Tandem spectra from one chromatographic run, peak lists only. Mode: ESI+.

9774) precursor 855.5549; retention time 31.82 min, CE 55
184.908 999
207.195 975
65.007 922
64.924 906

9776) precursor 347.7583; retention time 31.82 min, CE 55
280.969 999
65.730 892
139.400 888
99.165 886
76.421 781

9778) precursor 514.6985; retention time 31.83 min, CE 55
100.109 999
86.115 949
191.028 928
195.957 927

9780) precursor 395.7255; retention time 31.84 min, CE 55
156.460 999
113.292 919
84.047 867
141.072 845
75.347 836
66.544 810
58.227 709

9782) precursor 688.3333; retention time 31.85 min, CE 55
438.830 999
661.557 941
115.066 927
610.101 892
70.042 741
57.932 724

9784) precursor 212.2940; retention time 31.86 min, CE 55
112.191 999
92.203 922

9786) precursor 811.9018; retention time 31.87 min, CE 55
393.101 999
168.175 981
62.301 900
221.250 889
233.724 867
227.413 862
133.310 842
117.432 830
78.501 779

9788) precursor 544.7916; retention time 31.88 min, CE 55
510.970 999
207.200 979
128.914 881
102.941 850
164.931 837
70.061 810
69.069 680

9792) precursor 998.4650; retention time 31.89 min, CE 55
472.726 999
511.369 892
647.185 878
647.302 874
519.840 774
641.310 744
197.247 726
343.392 718

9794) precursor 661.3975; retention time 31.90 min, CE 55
98.363 999
130.755 993
130.980 941
61.623 925
70.663 918
140.749 893
65.164 851
79.386 848
138.206 845
157.317 820

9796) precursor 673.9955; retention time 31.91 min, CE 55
338.215 999
572.099 970
412.364 890
435.423 887
337.939 883

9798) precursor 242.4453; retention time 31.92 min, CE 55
108.805 999
185.779 866
65.353 863
84.006 784
56.559 723

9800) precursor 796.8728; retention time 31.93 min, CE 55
207.165 999
132.862 981
240.788 931
87.092 908

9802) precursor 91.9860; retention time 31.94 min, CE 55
89.705 999
65.228 929
53.202 869

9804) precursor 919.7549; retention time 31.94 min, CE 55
199.715 999
83.843 973
185.595 956
129.460 924
247.968 902
117.816 893
87.841 888
188.024 826
579.143 810
69.306 669

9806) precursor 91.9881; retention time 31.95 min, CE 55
76.706 999
68.249 891
72.551 854
53.445 819
51.730 765

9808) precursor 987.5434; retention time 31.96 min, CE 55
383.982 999
149.259 992
447.660 986
187.888 966
159.248 901
168.651 882
141.597 878
146.780 866
75.857 839
176.437 817

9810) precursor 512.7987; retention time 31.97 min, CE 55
259.202 999
310.388 900
276.714 860
86.113 834
79.051 768

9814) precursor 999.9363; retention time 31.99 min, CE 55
106.077 999
326.480 967
418.349 953
81.691 932
403.808 895
102.415 820
88.737 813
125.715 811
142.542 777
82.317 774

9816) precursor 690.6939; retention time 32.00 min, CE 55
223.216 999
545.998 998
188.113 922
100.100 784

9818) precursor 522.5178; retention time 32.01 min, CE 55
227.805 999
119.691 883
287.655 849
253.567 848
231.731 843
313.029 819
73.402 799
163.630 799
162.741 776
54.137 769

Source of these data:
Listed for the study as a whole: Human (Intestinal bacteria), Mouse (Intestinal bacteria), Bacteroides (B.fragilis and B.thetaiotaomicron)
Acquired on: Thermo Q-Exactive HF
Treatment: 13C-labelled inulin tracer
Material: culture medium supernatant
Method: Fmoc-derivatization-LC-HRMS
Time: 24 h
Study: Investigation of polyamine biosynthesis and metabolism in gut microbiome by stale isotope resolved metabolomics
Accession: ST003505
